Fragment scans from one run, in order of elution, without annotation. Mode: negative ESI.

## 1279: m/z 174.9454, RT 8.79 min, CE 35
peaks = [(71.0122,0.029),(78.9575,1.000),(87.0071,0.207),(89.0224,0.021),(99.0069,0.029),(105.0181,0.021),(117.0179,0.031),(128.9959,0.021),(158.9239,0.230)]

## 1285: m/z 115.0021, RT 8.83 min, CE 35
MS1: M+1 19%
peaks = [(55.0231,0.030),(59.0122,0.038),(67.0186,0.035),(71.0123,1.000),(71.0486,0.122),(115.0017,0.132)]

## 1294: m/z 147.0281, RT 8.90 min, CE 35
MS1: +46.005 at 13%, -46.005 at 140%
peaks = [(59.0123,0.364),(85.0279,0.488),(87.0071,1.000),(129.0181,0.208),(147.0278,0.752)]

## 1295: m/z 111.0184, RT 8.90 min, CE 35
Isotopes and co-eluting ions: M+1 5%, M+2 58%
peaks = [(52.0558,0.069),(83.0123,0.122),(111.0184,1.000)]

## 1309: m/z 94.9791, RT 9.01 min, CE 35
peaks = [(76.9685,1.000),(94.9791,0.461)]

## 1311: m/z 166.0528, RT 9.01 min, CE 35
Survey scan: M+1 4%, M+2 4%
peaks = [(79.9558,0.380),(80.9636,0.029),(166.0528,1.000)]

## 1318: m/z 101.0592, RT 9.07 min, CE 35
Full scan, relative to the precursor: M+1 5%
peaks = [(56.9942,0.081),(60.9916,0.055),(66.9463,0.009),(71.0124,0.024),(73.0279,0.012),(86.9575,0.010),(101.0592,1.000)]

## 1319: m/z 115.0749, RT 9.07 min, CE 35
peaks = [(71.0123,0.745),(71.0485,0.153),(74.9052,0.058),(87.0071,0.124),(100.8786,0.057),(115.0749,1.000)]

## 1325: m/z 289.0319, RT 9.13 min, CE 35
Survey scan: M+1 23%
peaks = [(70.9743,0.094),(71.0087,0.082),(78.9574,0.258),(96.9680,1.000),(101.1398,0.099),(138.9791,0.109),(145.0712,0.093),(157.8155,0.101),(232.9230,0.248),(287.0692,0.124)]

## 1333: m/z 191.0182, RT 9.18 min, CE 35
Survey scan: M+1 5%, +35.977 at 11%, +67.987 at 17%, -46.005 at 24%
peaks = [(50.9779,0.106),(60.9449,0.089),(78.9576,0.162),(85.0280,0.321),(87.0072,0.834),(96.9683,0.182),(111.0073,1.000),(143.1814,0.123),(166.9431,0.096)]

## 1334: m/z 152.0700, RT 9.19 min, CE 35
peaks = [(54.9708,0.556),(70.9782,0.574),(75.0859,0.558),(79.9558,1.000),(80.9637,0.719),(84.9066,0.565)]

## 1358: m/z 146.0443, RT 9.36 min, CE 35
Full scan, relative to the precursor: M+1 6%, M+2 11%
peaks = [(102.0545,1.000),(128.0337,0.480),(146.0440,0.432)]

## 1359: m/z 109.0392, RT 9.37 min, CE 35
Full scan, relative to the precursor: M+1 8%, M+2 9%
peaks = [(50.3250,0.441),(50.6489,0.482),(50.8624,0.395),(52.9258,0.461),(54.6336,0.449),(60.1387,0.534),(61.5750,0.414),(71.8272,0.486),(72.0840,0.575),(72.2009,0.510),(74.7239,0.455),(83.0121,1.000),(94.2664,0.470)]

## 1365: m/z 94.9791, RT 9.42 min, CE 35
peaks = [(76.9685,1.000),(94.9790,0.463)]

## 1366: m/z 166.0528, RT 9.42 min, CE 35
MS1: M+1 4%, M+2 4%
peaks = [(79.9558,0.352),(80.9636,0.026),(166.0528,1.000)]

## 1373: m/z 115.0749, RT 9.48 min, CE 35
peaks = [(55.0763,0.056),(71.0122,0.448),(71.0487,0.227),(76.0399,0.060),(115.0748,1.000)]

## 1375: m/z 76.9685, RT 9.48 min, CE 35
peaks = [(59.9657,0.006),(76.9685,1.000)]

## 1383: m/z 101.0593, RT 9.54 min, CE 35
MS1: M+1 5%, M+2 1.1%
peaks = [(56.9944,0.078),(60.9916,0.051),(71.0124,0.020),(80.0102,0.012),(101.0592,1.000)]

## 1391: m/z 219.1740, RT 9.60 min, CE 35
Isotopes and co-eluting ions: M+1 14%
peaks = [(78.9576,0.023),(114.1048,0.009),(150.8619,0.011),(187.8047,0.009),(219.1741,1.000)]

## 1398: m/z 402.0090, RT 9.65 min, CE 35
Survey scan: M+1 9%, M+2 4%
peaks = [(78.9576,1.000),(84.9950,0.027),(110.0343,0.116),(158.9240,0.478),(272.9569,0.059),(383.9978,0.041),(402.0087,0.041)]

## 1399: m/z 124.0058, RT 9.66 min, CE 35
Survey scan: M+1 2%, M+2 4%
peaks = [(59.9497,0.018),(79.9558,0.435),(122.0483,0.029),(124.0059,1.000)]

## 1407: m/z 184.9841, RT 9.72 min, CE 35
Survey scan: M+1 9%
peaks = [(78.9575,0.695),(96.9681,1.000),(184.9839,0.056)]

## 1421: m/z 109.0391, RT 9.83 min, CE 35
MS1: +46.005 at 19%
peaks = [(62.3654,0.339),(68.3182,0.415),(71.2010,0.392),(71.6254,0.379),(75.7527,0.396),(83.0121,0.464),(91.1848,1.000)]

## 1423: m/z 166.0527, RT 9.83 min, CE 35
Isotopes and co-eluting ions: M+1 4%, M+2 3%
peaks = [(79.9558,0.355),(80.9636,0.036),(166.0528,1.000)]

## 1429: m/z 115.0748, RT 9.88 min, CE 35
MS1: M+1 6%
peaks = [(71.0123,0.337),(71.0487,0.219),(90.9577,0.051),(115.0748,1.000)]

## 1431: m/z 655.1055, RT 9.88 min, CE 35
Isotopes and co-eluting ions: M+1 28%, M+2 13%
peaks = [(74.0231,0.193),(128.0338,0.662),(143.0446,1.000),(160.0060,0.409),(167.0431,0.297),(177.0323,0.108),(179.0446,0.228),(181.0575,0.120),(210.0871,0.373),(225.0297,0.094),(228.0993,0.089),(236.0641,0.748),(248.0639,0.099),(254.0775,0.259),(272.0872,0.325),(294.0688,0.136),(304.0529,0.118),(306.0750,0.227),(316.0505,0.274),(326.0411,0.541),(328.0569,0.746),(348.0209,0.093)]

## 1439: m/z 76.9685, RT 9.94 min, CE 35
peaks = [(59.9657,0.005),(76.9685,1.000)]

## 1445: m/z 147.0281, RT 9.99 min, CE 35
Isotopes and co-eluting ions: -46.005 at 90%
peaks = [(85.0279,0.627),(87.0074,0.979),(91.8876,0.265),(129.0174,0.376),(147.0277,1.000)]

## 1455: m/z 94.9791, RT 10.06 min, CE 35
peaks = [(76.9685,1.000),(94.9790,0.463)]

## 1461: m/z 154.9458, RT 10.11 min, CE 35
peaks = [(76.9684,0.008),(136.9352,0.008),(154.9458,1.000)]

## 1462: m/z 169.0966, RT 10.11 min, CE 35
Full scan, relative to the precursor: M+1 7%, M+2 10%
peaks = [(71.0123,0.076),(125.0958,0.095),(159.1540,0.037),(169.0969,1.000)]

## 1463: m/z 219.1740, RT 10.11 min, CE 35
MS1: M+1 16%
peaks = [(73.1008,0.009),(78.9576,0.025),(219.1741,1.000)]

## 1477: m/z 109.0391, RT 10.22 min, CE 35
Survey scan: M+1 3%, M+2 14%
peaks = [(53.2276,0.729),(57.2399,0.781),(71.4257,0.673),(83.0122,1.000)]

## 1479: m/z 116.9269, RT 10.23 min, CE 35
peaks = [(57.9665,0.005),(60.9915,0.020),(72.9683,0.007),(73.0279,0.063),(99.9243,0.198),(116.9269,1.000)]

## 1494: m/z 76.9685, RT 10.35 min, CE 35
peaks = [(59.9658,0.007),(76.9685,1.000)]

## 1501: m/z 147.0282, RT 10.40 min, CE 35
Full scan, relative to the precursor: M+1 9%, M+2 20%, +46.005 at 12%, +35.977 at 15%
peaks = [(56.9169,0.251),(85.0277,0.494),(87.0071,0.710),(118.9481,0.253),(147.0277,1.000)]

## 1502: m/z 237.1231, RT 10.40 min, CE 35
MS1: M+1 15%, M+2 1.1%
peaks = [(65.8872,0.020),(78.9576,0.032),(117.8494,0.023),(193.1339,0.111),(218.9088,0.048),(237.1233,1.000)]

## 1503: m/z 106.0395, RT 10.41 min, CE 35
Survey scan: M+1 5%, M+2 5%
peaks = [(64.0177,0.092),(65.0129,0.165),(80.8761,0.026),(86.0793,0.027),(106.0394,1.000)]

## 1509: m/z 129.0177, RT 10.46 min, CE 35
peaks = [(58.9924,0.393),(68.9942,0.383),(85.0279,1.000),(129.0176,0.089)]

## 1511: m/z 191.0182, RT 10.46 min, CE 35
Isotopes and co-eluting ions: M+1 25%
peaks = [(57.0331,0.032),(85.0280,0.330),(87.0072,0.458),(111.0071,1.000),(129.0179,0.074),(191.0179,0.073)]

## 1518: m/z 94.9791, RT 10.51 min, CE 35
peaks = [(76.9685,1.000),(94.9790,0.463)]

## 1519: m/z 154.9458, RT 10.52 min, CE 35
peaks = [(76.9684,0.008),(136.9350,0.008),(150.1139,0.005),(154.9460,1.000)]

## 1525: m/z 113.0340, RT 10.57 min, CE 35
peaks = [(51.9521,0.123),(68.0209,0.202),(68.9943,1.000),(69.0241,0.630),(76.9684,0.152),(87.0349,0.243),(113.0341,0.341)]

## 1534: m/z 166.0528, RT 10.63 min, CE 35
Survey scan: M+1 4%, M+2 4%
peaks = [(79.9558,0.361),(80.9636,0.027),(166.0528,1.000)]

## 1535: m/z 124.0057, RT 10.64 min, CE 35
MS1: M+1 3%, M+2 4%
peaks = [(52.8997,0.025),(68.9694,0.022),(79.9558,0.421),(124.0059,1.000)]

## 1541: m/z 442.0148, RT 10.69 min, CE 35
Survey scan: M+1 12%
peaks = [(78.9574,1.000),(88.0102,0.154),(150.0403,0.373),(158.9238,0.740),(165.8464,0.202),(362.3749,0.175)]

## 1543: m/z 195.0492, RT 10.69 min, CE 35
peaks = [(87.0347,0.051),(88.0106,0.083),(88.0382,0.070),(89.0140,0.068),(90.0174,0.044),(114.0172,0.269),(115.0206,0.126),(116.9269,0.140),(132.0272,0.023),(176.8938,1.000),(176.9265,0.068),(177.9018,0.058)]

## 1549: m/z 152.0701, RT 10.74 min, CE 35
peaks = [(110.9594,0.549),(152.0695,1.000)]

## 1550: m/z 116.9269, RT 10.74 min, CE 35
peaks = [(60.9916,0.008),(73.0280,0.015),(99.9242,0.218),(116.9269,1.000)]

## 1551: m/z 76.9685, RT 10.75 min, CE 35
peaks = [(59.9657,0.006),(76.9685,1.000)]

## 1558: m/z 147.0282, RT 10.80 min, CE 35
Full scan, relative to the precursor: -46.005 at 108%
peaks = [(51.9832,0.227),(61.0887,0.227),(61.9869,0.347),(85.0280,0.804),(87.0071,0.538),(140.9837,0.301),(147.0277,1.000)]

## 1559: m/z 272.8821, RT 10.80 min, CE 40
peaks = [(116.9269,1.000),(236.8604,0.025),(254.8714,0.029)]

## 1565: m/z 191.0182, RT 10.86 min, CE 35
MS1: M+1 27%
peaks = [(57.0331,0.022),(85.0279,0.338),(87.0072,0.495),(111.0072,1.000),(129.0177,0.067),(154.9972,0.023),(173.0077,0.029),(191.0181,0.072)]

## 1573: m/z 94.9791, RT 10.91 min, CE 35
peaks = [(76.9685,1.000),(94.9790,0.441)]

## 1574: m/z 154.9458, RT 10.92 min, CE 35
peaks = [(71.0123,0.007),(76.9684,0.008),(136.9350,0.008),(154.9459,1.000)]

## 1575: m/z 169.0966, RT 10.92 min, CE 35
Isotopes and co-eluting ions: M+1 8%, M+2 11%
peaks = [(66.9595,0.038),(71.0123,0.071),(78.9576,0.265),(87.0070,0.054),(96.9682,0.287),(104.1277,0.041),(125.0961,0.058),(169.0966,1.000)]

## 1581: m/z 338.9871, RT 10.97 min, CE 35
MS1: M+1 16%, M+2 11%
peaks = [(78.9575,0.315),(96.9681,1.000),(138.9792,0.045),(150.9784,0.039),(158.9237,0.059),(176.9345,0.064),(241.0105,0.088)]

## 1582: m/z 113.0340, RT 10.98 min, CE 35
peaks = [(68.9942,1.000),(85.0280,0.165),(94.9792,0.269),(113.0342,0.341)]

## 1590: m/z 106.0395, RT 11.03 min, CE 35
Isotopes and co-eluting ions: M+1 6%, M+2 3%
peaks = [(64.0177,0.105),(65.0129,0.130),(89.1160,0.026),(106.0394,1.000)]

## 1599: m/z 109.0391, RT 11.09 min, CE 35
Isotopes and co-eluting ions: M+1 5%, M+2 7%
peaks = [(56.7990,0.553),(67.0173,1.000)]

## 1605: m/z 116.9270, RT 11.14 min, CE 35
peaks = [(73.0280,0.011),(99.9242,0.204),(116.9269,1.000)]

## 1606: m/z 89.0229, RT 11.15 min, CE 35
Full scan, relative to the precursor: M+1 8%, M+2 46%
peaks = [(52.5738,0.040),(89.0228,1.000)]

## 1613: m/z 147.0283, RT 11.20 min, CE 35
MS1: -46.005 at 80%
peaks = [(68.9942,0.336),(85.0278,0.488),(87.0069,0.514),(103.0387,0.307),(129.0177,0.904),(147.0278,1.000)]

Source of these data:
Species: Mus musculus
Acquired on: Thermo Q Exactive Orbitrap
Sample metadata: material: placenta; genotype: Akita (diabetic dam); method: HILIC, polarity switching, 13C-glucose tracing; chromatography: HILIC; SeQuant ZIC-HILIC (150 x 2.1mm,5um)
Project: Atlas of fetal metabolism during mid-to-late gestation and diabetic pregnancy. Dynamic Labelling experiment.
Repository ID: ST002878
